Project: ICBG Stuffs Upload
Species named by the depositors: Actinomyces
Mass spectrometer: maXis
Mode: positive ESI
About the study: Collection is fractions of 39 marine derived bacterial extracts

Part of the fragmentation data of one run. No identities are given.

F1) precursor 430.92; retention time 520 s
mz,intensity
90.98,260
140.96,227
158.75,227
158.97,999
184.92,190
196.10,165
226.94,260
359.20,178
375.32,178
429.41,178

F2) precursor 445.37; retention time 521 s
mz,intensity
197.08,314
311.20,491
311.83,322
385.24,330
390.35,322
429.29,322
443.21,451
445.32,491
445.36,999
445.40,330

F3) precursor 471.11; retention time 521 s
mz,intensity
107.68,233
128.14,271
152.02,219
163.51,392
172.12,999
173.12,514
284.01,210
333.28,215
455.31,215
469.39,490

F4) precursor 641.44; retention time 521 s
mz,intensity
301.21,182
371.16,224
379.92,186
433.37,182
506.86,214
585.51,179
607.40,224
616.06,182
641.43,999
641.63,207

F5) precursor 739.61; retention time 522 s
mz,intensity
150.07,252
208.96,227
226.95,302
309.21,227
330.24,311
381.30,999
605.64,290
737.51,311
737.62,458
737.72,281

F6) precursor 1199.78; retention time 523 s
mz,intensity
158.97,826
203.07,520
220.18,487
226.95,784
362.93,627
687.40,446
890.19,454
1199.74,999
1199.80,958
1199.91,479

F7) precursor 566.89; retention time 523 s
mz,intensity
49.20,300
97.69,254
124.75,326
158.96,771
226.95,999
227.95,274
261.14,259
297.17,295
420.87,321
496.82,248

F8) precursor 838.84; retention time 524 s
mz,intensity
158.96,445
205.69,147
213.81,134
226.95,999
294.94,129
362.92,517
364.94,313
430.92,306
610.78,134
722.59,127

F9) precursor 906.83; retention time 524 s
mz,intensity
78.20,137
158.96,188
177.10,130
226.95,999
242.93,130
255.24,132
362.93,508
430.91,310
498.90,209
728.75,146

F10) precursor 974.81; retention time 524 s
mz,intensity
158.96,221
170.66,168
226.95,999
227.94,180
294.93,224
352.90,165
362.93,530
430.91,333
502.87,197
578.78,189

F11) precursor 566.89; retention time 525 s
mz,intensity
140.96,160
148.15,201
158.96,677
162.94,166
226.95,999
229.66,166
230.93,326
314.20,211
563.37,172
564.39,166

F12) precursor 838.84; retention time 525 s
mz,intensity
158.96,157
226.95,999
227.96,172
230.93,145
265.04,123
294.94,196
348.15,102
362.92,217
430.91,200
836.15,102

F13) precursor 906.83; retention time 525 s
mz,intensity
105.35,116
158.96,152
226.95,999
227.96,176
294.93,173
345.19,125
362.92,465
430.91,241
433.21,113
448.95,118

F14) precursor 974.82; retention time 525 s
mz,intensity
150.50,306
156.68,217
226.95,999
362.92,415
430.90,881
498.91,476
532.87,240
563.29,254
565.18,226
566.89,264

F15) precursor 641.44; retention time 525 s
mz,intensity
135.00,347
325.17,293
332.25,359
547.99,293
605.72,293
622.65,341
639.39,502
641.43,999
641.52,419
641.57,329

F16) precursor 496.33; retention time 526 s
mz,intensity
90.99,554
102.94,418
158.96,999
158.98,545
159.97,409
226.95,718
294.17,409
444.45,390
480.31,390
494.77,545

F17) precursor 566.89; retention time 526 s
mz,intensity
62.22,148
90.98,329
114.11,159
126.15,148
144.93,148
158.96,999
226.95,837
230.93,247
299.54,187
533.33,142

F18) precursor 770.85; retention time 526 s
mz,intensity
158.96,395
205.13,112
226.95,999
227.95,193
362.93,151
366.91,132
741.28,116
768.68,110
769.18,118
771.17,120

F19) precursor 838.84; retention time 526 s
mz,intensity
105.03,90
158.96,407
193.18,92
226.95,999
294.94,123
362.93,397
430.92,229
587.61,90
777.02,100
838.74,115

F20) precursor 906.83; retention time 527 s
mz,intensity
158.96,344
226.95,999
228.95,142
294.94,158
298.94,152
303.59,131
362.92,269
430.92,266
498.92,177
793.49,133

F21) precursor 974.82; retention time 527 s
mz,intensity
52.58,139
115.94,146
132.10,136
158.96,213
226.95,999
263.98,144
362.92,464
366.91,197
430.92,197
972.67,157

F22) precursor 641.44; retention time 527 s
mz,intensity
76.94,212
158.97,229
204.12,204
371.15,395
570.40,216
587.65,266
622.07,208
639.92,208
641.43,999
641.58,337

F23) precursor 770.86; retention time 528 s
mz,intensity
158.96,785
226.95,999
227.96,138
292.17,145
294.93,199
362.93,303
371.19,185
430.91,160
581.44,138
748.81,150

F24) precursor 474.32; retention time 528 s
mz,intensity
115.24,351
135.00,999
191.06,382
273.09,367
305.21,375
376.25,406
406.25,328
415.17,312
474.34,336
474.38,390

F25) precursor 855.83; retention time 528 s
mz,intensity
117.42,278
175.95,301
184.90,290
226.95,999
237.10,278
305.17,319
389.85,337
406.95,301
787.65,301
855.68,372

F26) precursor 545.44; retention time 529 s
mz,intensity
95.05,612
123.11,505
135.01,505
176.98,537
274.16,516
287.12,537
318.18,505
543.43,999
543.50,999
545.40,655

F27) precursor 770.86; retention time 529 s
mz,intensity
158.96,345
226.95,999
362.92,207
367.73,114
397.05,120
692.48,114
767.50,157
767.61,112
768.61,134
770.53,124

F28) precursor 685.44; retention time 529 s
mz,intensity
64.16,150
226.95,228
588.40,153
617.44,180
663.41,158
670.45,172
674.79,156
685.43,999
685.52,188
685.54,193

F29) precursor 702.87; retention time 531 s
mz,intensity
87.99,109
136.13,120
158.96,479
226.95,999
682.12,111
699.45,151
699.63,120
700.63,111
702.59,126
702.98,122

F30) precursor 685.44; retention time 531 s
mz,intensity
174.94,188
489.86,199
621.41,199
650.90,218
682.11,203
683.17,222
683.45,285
683.63,293
685.44,999
685.60,270

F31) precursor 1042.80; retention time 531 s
mz,intensity
87.47,210
110.72,177
226.95,999
294.94,180
353.16,183
362.92,344
430.91,789
498.91,252
793.72,183
865.92,180

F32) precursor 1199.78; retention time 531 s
mz,intensity
226.95,999
336.08,282
383.88,282
456.82,256
561.38,271
627.27,277
671.38,256
803.80,307
1183.49,282
1199.78,651

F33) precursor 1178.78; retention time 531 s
mz,intensity
158.96,201
185.33,180
225.79,171
226.95,999
270.97,152
362.93,286
430.91,195
566.93,155
936.07,158
1142.57,195

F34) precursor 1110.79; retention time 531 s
mz,intensity
158.97,238
205.17,316
226.95,999
362.93,715
363.00,266
429.30,238
430.91,852
498.89,362
566.89,243
634.89,454

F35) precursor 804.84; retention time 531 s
mz,intensity
148.57,149
158.97,238
163.07,149
193.08,154
226.95,999
329.24,159
451.26,149
524.32,151
768.85,154
802.59,189

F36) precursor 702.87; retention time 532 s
mz,intensity
96.26,126
158.97,381
226.95,999
227.95,144
362.91,187
362.94,152
430.92,168
678.77,124
699.00,118
699.63,165

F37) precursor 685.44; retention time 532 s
mz,intensity
109.04,194
352.55,173
501.69,182
562.61,200
681.62,220
683.10,170
683.43,176
683.81,167
685.44,999
685.58,247

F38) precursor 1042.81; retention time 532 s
mz,intensity
148.04,155
158.96,375
226.95,999
271.99,164
329.25,158
343.23,172
362.53,147
362.93,217
430.92,463
498.89,172

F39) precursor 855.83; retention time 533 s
mz,intensity
74.15,255
106.95,240
158.96,410
226.95,999
262.90,260
373.25,265
456.32,250
581.92,255
853.68,340
853.75,265

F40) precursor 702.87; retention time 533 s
mz,intensity
54.64,70
103.83,70
129.18,70
158.91,68
158.96,465
158.99,98
226.95,999
227.96,119
230.93,92
362.93,84

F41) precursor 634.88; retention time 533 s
mz,intensity
101.98,174
151.36,163
158.97,706
226.95,999
237.13,141
277.19,177
334.86,146
382.33,171
399.39,149
632.15,171

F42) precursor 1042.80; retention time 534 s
mz,intensity
57.52,178
69.15,168
89.71,168
158.35,161
226.95,999
362.93,397
430.61,161
430.92,498
498.91,225
938.80,168

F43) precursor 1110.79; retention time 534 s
mz,intensity
91.96,225
158.96,470
226.95,999
295.12,213
362.93,421
430.91,879
498.89,253
566.90,217
566.96,217
634.89,273

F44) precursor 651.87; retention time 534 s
mz,intensity
175.96,999
226.95,942
332.87,568
547.85,613
612.41,590
628.77,749
648.08,579
648.39,670
649.39,590
649.46,795

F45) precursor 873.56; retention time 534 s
mz,intensity
158.97,523
226.95,999
228.95,331
430.92,338
685.44,344
694.99,407
809.68,413
871.69,434
873.55,896
873.83,413

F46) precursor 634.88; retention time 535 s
mz,intensity
90.97,172
158.96,999
226.95,832
227.95,131
230.92,186
298.91,212
362.94,136
363.26,131
610.75,119
634.76,122

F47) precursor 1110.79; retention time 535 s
mz,intensity
107.22,311
175.96,226
226.95,679
227.00,422
227.95,333
362.92,999
430.91,724
431.93,249
498.91,275
550.99,262

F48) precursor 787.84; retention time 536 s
mz,intensity
71.36,290
158.96,694
174.94,388
226.95,999
362.92,316
514.66,285
570.72,342
594.83,310
757.86,300
764.54,290

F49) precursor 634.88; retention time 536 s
mz,intensity
89.73,129
158.96,856
200.37,135
226.95,999
255.09,149
293.12,140
311.29,217
345.23,154
631.53,171
634.75,303

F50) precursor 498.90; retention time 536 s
mz,intensity
97.34,343
106.09,375
110.57,406
158.96,999
180.18,328
194.32,468
216.94,398
226.95,741
328.23,414
496.82,367

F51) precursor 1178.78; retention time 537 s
mz,intensity
158.96,469
226.95,999
362.93,350
370.49,260
430.92,327
634.89,436
674.80,265
702.85,383
1154.86,270
1178.81,270

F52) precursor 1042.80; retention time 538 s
mz,intensity
65.42,150
158.96,280
187.21,169
226.95,999
276.29,211
294.94,397
362.93,563
363.94,229
430.91,472
498.90,208

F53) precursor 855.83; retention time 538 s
mz,intensity
71.21,250
158.97,624
226.95,999
238.67,259
243.94,250
251.19,279
412.52,274
430.92,307
447.96,259
678.48,250

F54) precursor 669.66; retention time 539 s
mz,intensity
119.87,519
158.96,999
226.95,792
264.93,537
359.11,500
397.23,575
667.46,707
669.37,744
669.60,754
669.66,659

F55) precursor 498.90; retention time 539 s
mz,intensity
89.15,269
107.97,234
156.94,240
158.96,999
184.90,315
201.79,304
202.92,257
226.95,520
230.92,526
371.22,280

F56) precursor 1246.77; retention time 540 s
mz,intensity
158.96,569
159.12,346
226.95,999
226.98,438
362.93,645
430.92,830
498.91,707
702.87,407
799.74,453
1200.62,453

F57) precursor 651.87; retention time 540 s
mz,intensity
137.15,500
226.95,999
243.94,835
510.35,477
586.42,388
602.36,395
612.40,432
626.94,432
634.09,403
642.00,418

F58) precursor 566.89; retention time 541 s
mz,intensity
90.99,228
158.96,800
159.97,203
162.94,192
226.95,999
230.92,206
246.91,199
478.33,203
502.47,188
514.90,210

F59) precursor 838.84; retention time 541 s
mz,intensity
114.45,90
158.96,438
175.12,100
226.95,999
227.95,90
294.94,125
362.93,248
406.26,96
430.92,138
839.19,92

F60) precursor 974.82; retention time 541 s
mz,intensity
48.11,128
67.83,126
158.96,530
216.94,156
226.95,999
292.97,131
362.93,187
430.91,362
434.15,126
725.46,135
